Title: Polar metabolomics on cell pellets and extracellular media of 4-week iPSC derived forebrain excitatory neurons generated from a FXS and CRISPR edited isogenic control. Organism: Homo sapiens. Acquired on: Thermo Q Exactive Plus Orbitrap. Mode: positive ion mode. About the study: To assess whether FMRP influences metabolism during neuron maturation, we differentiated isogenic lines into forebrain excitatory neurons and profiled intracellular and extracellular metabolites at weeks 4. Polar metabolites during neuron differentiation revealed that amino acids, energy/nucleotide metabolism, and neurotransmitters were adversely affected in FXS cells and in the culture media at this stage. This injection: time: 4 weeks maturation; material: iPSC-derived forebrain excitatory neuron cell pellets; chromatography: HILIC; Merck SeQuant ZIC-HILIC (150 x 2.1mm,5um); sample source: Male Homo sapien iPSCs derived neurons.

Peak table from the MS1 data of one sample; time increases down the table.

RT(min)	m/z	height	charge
8.97	483.046	1.9e5	-
8.97	194.033	1.7e5	-
8.97	867.131	1.3e5	-
8.97	227.223	9.2e4	-
8.97	676.070	6.7e4	-
8.97	409.027	6.5e4	-
8.97	126.103	6.1e4	-
8.97	167.154	6.0e4	-
9.00	195.017	2.2e5	-
9.00	388.181	1.3e5	-
9.00	353.185	1.2e5	-
9.00	889.111	8.5e4	-
9.00	456.201	8.2e4	-
9.00	316.066	8.1e4	-
9.00	257.041	6.0e4	-
9.00	175.098	4.7e4	-
9.00	182.081	3.9e4	-
9.02	423.131	2.0e5	-
9.02	138.055	1.7e5	-
9.02	275.039	1.7e5	-
9.02	191.066	1.7e5	-
9.02	467.043	1.2e5	-
9.02	325.154	1.1e5	-
9.02	678.077	1.1e5	-
9.02	498.220	9.7e4	-
9.02	335.174	8.4e4	-
9.02	293.992	6.0e4	-
9.02	153.077	5.8e4	-
9.02	115.051	5.1e4	-
9.02	427.037	5.1e4	-
9.04	227.125	4.2e5	-
9.04	608.089	2.7e5	-
9.04	204.087	2.0e5	-
9.04	249.999	1.5e5	-
9.04	115.064	1.4e5	-
9.04	280.169	1.2e5	-
9.04	260.053	1.0e5	-
9.04	297.021	7.5e4	-
9.04	231.988	7.1e4	-
9.04	239.031	6.5e4	-
9.04	165.071	3.8e4	-
9.07	87.092	7.4e5	-
9.07	237.996	4.4e5	-
9.07	324.059	4.1e5	-
9.07	136.048	3.3e5	-
9.07	312.002	1.5e5	-
9.07	211.084	1.1e5	-
9.07	262.103	8.8e4	-
9.07	179.093	7.6e4	-
9.07	152.022	6.8e4	-
9.07	274.092	6.4e4	-
9.07	101.035	5.5e4	-
9.07	134.081	5.5e4	-
9.07	286.958	5.2e4	-
9.09	615.155	2.2e5	1
9.09	377.185	1.2e5	-
9.09	407.166	8.8e4	-
9.09	630.070	6.6e4	-
9.09	156.066	6.0e4	-
9.09	265.080	4.9e4	-
9.09	286.310	4.6e4	-
9.09	127.123	3.2e4	-
9.12	156.070	1.9e5	-
9.12	228.037	8.4e4	-
9.12	276.119	6.9e4	-
9.12	122.007	6.7e4	-
9.12	144.928	6.7e4	-
9.12	142.098	5.9e4	-
9.12	255.009	5.7e4	-
9.12	81.070	5.6e4	-
9.12	330.073	5.5e4	-
9.12	279.686	5.4e4	-
9.12	201.160	4.6e4	-
9.12	137.984	3.7e4	-
9.14	365.105	4.8e5	1
9.14	128.954	3.3e5	-
9.14	582.273	1.1e5	-
9.14	204.134	7.7e4	-
9.14	200.041	6.4e4	-
9.14	164.093	5.8e4	-
9.14	364.121	5.6e4	-
9.14	250.093	4.6e4	-
9.14	173.092	3.6e4	-
9.17	234.077	7.2e5	1
9.17	74.061	6.3e5	-
9.17	178.059	5.4e5	-
9.17	600.284	1.5e5	-
9.17	244.098	1.5e5	-
9.17	263.146	1.3e5	-
9.17	375.044	8.7e4	-
9.17	186.961	5.4e4	-
9.17	195.088	3.8e4	-
9.19	250.051	6.3e5	-
9.19	353.062	1.4e5	-
9.19	207.972	1.4e5	-
9.19	381.079	1.2e5	-
9.19	260.072	1.1e5	-
9.19	349.054	5.6e4	-
9.19	252.048	4.6e4	-
9.19	326.280	3.9e4	-
